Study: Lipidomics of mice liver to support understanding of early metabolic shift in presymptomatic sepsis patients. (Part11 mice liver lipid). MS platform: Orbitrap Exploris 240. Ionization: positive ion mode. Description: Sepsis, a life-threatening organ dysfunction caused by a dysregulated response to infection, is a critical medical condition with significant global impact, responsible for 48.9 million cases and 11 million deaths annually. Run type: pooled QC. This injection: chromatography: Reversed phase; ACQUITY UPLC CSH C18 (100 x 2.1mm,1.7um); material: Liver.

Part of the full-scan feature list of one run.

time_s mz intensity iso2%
852 323.847 1.1e6 -
852 227.452 1.1e6 -
852 203.086 4.6e6 -
852 299.062 3.4e6 -
852 355.070 3.3e6 -
852 359.029 3.2e6 -
852 268.978 2.6e6 -
852 1279.341 2.1e6 -
852 285.009 1.9e6 -
852 324.097 1.6e6 -
852 371.101 1.5e6 -
852 323.835 1.4e6 -
852 227.448 1.3e6 -
852 1235.378 1.1e6 -
852 308.026 9.6e5 -
852 526.431 9.0e5 -
852 1192.253 8.4e5 -
853 1295.625 3.1e6 -
853 1259.331 2.8e6 -
853 837.682 2.0e6 -
853 1308.381 1.8e6 -
853 1310.380 1.6e6 -
853 323.585 1.2e6 -
853 225.043 1.1e6 -
854 1356.321 2.4e6 -
854 1414.378 1.2e6 -
854 1444.378 1.0e6 -
854 1412.375 1.1e6 -
854 1073.309 1.0e6 -
854 1151.310 7.9e5 -
854 1253.331 7.4e5 -
855 635.501 4.7e6 -
855 1216.065 4.7e6 -
855 1160.347 2.7e6 107
855 687.514 8.9e5 -
856 579.535 4.0e6 -
856 1148.323 1.4e6 -
856 1273.257 1.0e6 -
856 1147.330 9.8e5 -
856 681.496 6.6e5 -
856 647.458 6.1e5 -
856 1268.344 5.5e5 -
856 1334.211 4.0e5 -
856 1310.298 1.3e6 59
856 1308.301 8.8e5 -
856 1445.381 7.3e5 -
857 1112.341 3.9e6 -
857 1122.242 2.5e6 15
857 1158.290 9.1e5 -
857 1342.335 8.6e5 -
857 1178.304 5.9e5 -
857 1448.260 5.8e5 -
857 1076.304 5.5e5 -
857 698.257 4.3e5 -
857 1401.247 3.9e5 -
858 1156.395 4.0e6 101
858 1140.368 1.9e6 -
858 1145.274 1.9e6 -
858 645.543 1.7e6 -
858 1084.305 1.6e6 96
858 640.587 1.5e6 -
858 1099.327 1.4e6 82
858 268.978 1.3e6 -
858 666.604 1.1e6 -
858 1143.259 1.0e6 -
858 1098.322 7.1e5 -
858 1448.381 7.0e5 -
858 225.043 6.7e5 -
858 1103.325 5.9e5 -
858 1288.272 5.9e5 -
858 721.596 5.6e5 -
858 1269.337 5.4e5 -
858 1232.379 4.8e5 -
858 1115.230 2.6e6 -
858 299.062 1.9e6 -
858 359.028 1.9e6 -
858 1037.270 1.9e6 94
858 1115.484 1.8e6 -
858 778.589 1.6e6 -
858 1155.381 1.5e6 -
858 355.070 1.5e6 -
858 1286.272 9.8e5 -
858 1368.272 7.9e5 -
858 1193.258 7.1e5 -
858 684.204 6.6e5 -
858 279.093 6.5e5 -
858 278.843 6.0e5 -
858 1191.262 5.8e5 -
858 702.214 5.7e5 -
858 278.593 5.4e5 -
858 278.835 4.8e5 -
858 1412.385 4.5e5 -
859 671.558 1.2e6 -
859 1481.240 9.7e5 -
859 1337.382 7.9e5 -
859 554.176 4.4e5 -
859 776.232 4.3e5 -
859 1000.290 3.7e5 -
860 1188.364 4.9e6 -
860 744.592 4.1e6 14
860 1186.358 3.2e6 -
860 749.548 2.0e6 -
860 1010.323 2.0e6 75
860 750.553 1.6e6 -
860 765.522 9.6e5 -
860 1159.290 9.4e5 -
860 1147.268 7.7e5 -
860 1356.247 7.4e5 -
860 727.566 6.8e5 -
860 786.640 6.0e5 -
860 800.655 5.3e5 -
860 1280.305 2.2e6 -
860 772.623 8.4e5 -
860 624.236 4.8e5 -
861 728.569 5.6e5 -
862 1369.272 7.2e5 -
862 1482.240 5.6e5 -
862 834.239 3.9e5 -
862 686.585 3.9e6 17
862 707.703 2.3e6 16
862 1318.232 2.2e6 50
862 772.274 1.6e6 67
862 693.688 7.6e5 -
862 1370.364 6.6e5 -
862 738.598 5.1e5 -
862 1374.363 4.4e5 -
862 870.695 3.9e5 -
863 1292.211 9.2e5 -
863 656.583 3.5e5 -
863 892.244 4.6e6 72
863 695.702 2.8e6 13
863 1476.242 1.7e6 -
863 1354.254 1.0e6 -
863 1307.400 1.0e6 -
863 1176.211 7.6e5 -
863 812.697 6.7e5 -
863 1224.339 5.4e5 -
863 1281.368 4.6e5 -
864 604.603 3.9e6 14
864 660.570 1.1e6 -
864 1177.210 9.4e5 -
864 1233.275 8.2e5 -
864 1234.263 7.7e5 -
864 834.680 5.8e5 -
864 681.687 5.3e5 -
864 948.306 4.1e5 -
864 1180.208 3.6e5 -
865 1480.241 1.6e6 -
865 1356.332 1.2e6 -
865 1333.223 1.1e6 -
865 661.572 7.7e5 -
865 991.408 6.7e5 -
865 990.408 6.1e5 -
865 1362.306 4.3e5 -
865 906.260 4.7e6 74
865 1263.356 4.0e6 82
865 1272.258 2.6e6 -
865 1258.435 2.2e6 -
865 1475.339 1.5e6 -
865 1256.435 1.4e6 -
865 1472.340 1.1e6 -
865 1388.289 1.1e6 -
865 1308.400 1.0e6 52
865 1306.398 8.2e5 -
865 1477.339 5.8e5 -
865 1250.333 5.5e5 -
865 1282.372 5.3e5 -
865 1238.320 3.9e5 -
865 1253.226 3.9e5 -
865 1459.316 3.5e5 -
866 1262.354 3.0e6 -
866 1295.288 1.1e6 -
866 1113.344 6.5e5 -
866 1274.253 5.5e5 -
866 638.656 5.0e5 -
866 297.083 3.7e5 -
866 829.716 3.7e5 -
867 1370.206 5.3e6 65
867 1394.401 4.7e6 -
867 1368.164 4.1e6 -
867 1369.212 3.8e6 -
867 1335.346 3.8e6 44
867 1372.160 3.7e6 -
867 1372.600 3.6e6 -
867 1354.362 2.5e6 -
867 359.029 2.5e6 18
867 1333.349 2.3e6 -
867 1370.665 2.2e6 -
867 1369.102 2.1e6 -
867 1409.409 2.0e6 -
867 355.070 1.8e6 -
867 299.062 1.5e6 -
867 285.010 1.4e6 -
867 1353.359 1.3e6 -
867 1383.397 1.2e6 58
867 1084.301 1.1e6 -
867 1098.356 1.1e6 -
867 225.043 9.1e5 -
867 342.103 9.0e5 -
867 1420.391 9.0e5 93
